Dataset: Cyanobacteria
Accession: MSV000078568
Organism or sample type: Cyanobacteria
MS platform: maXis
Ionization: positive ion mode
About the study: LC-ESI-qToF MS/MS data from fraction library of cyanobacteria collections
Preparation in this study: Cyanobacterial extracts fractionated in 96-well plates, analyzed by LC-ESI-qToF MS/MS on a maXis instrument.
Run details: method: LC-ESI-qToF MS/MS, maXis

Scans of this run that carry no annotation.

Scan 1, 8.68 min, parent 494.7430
119.0840 [922]
173.1327 [903]
352.9165 [980]
355.1739 [922]
373.2190 [999]
437.2859 [980]
449.8244 [961]
464.2900 [999]
485.8627 [941]
492.3992 [961]

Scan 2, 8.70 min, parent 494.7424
122.0948 [317]
155.0622 [263]
216.0465 [275]
277.0300 [275]
288.9260 [521]
289.0525 [311]
391.2946 [269]
435.2826 [999]
436.2867 [832]
485.3296 [335]

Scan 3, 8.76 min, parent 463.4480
117.0541 [738]
135.0813 [666]
242.2831 [999]
243.2915 [651]
256.9493 [666]
287.1444 [753]
307.2196 [666]
327.9286 [810]
328.9755 [651]
461.3329 [637]

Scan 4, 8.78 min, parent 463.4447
142.0600 [999]
172.0899 [827]
188.0979 [741]
242.2789 [878]
322.2407 [637]
337.1122 [655]
398.8317 [792]
399.2808 [620]
447.2462 [706]
461.2646 [637]

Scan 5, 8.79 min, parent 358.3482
97.0076 [199]
152.0509 [449]
153.0558 [203]
164.0510 [297]
178.0634 [181]
218.1013 [156]
230.1034 [217]
288.9284 [237]
326.1945 [999]
327.1944 [170]

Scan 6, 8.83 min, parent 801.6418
172.1109 [55]
226.9512 [74]
307.2246 [130]
432.1406 [999]
433.1479 [205]
433.9870 [48]
434.1404 [321]
435.1477 [155]
436.1445 [63]
799.4758 [78]

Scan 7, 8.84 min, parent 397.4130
141.9556 [485]
150.9571 [495]
249.1510 [439]
262.9281 [532]
315.1609 [570]
319.1335 [588]
349.1870 [644]
353.2412 [737]
367.1893 [485]
395.2934 [999]

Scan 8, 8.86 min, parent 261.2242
161.1004 [736]
192.9336 [500]
202.9623 [513]
234.0249 [473]
237.7835 [591]
258.2872 [762]
259.0793 [591]
259.1096 [999]
259.1435 [500]
259.2724 [565]

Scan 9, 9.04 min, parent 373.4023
137.0477 [554]
173.1102 [638]
191.0876 [566]
279.1581 [686]
307.2258 [999]
308.2194 [578]
332.2657 [602]
336.0882 [662]
340.2039 [915]
371.2891 [662]

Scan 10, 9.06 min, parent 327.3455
135.0103 [676]
185.0470 [881]
231.1316 [705]
267.2119 [764]
284.3041 [676]
285.2711 [705]
287.3212 [764]
295.2601 [661]
297.1982 [999]
303.9589 [881]

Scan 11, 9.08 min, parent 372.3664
156.1362 [529]
218.1008 [617]
237.9508 [255]
306.8834 [259]
307.2239 [284]
315.3653 [245]
340.2098 [999]
341.2118 [328]
341.2768 [274]
342.2049 [353]

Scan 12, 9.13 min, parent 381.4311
109.0990 [999]
121.0947 [431]
128.1232 [557]
128.9556 [505]
161.1363 [431]
165.1284 [474]
194.1494 [452]
217.9786 [579]
243.9381 [463]
361.0639 [537]
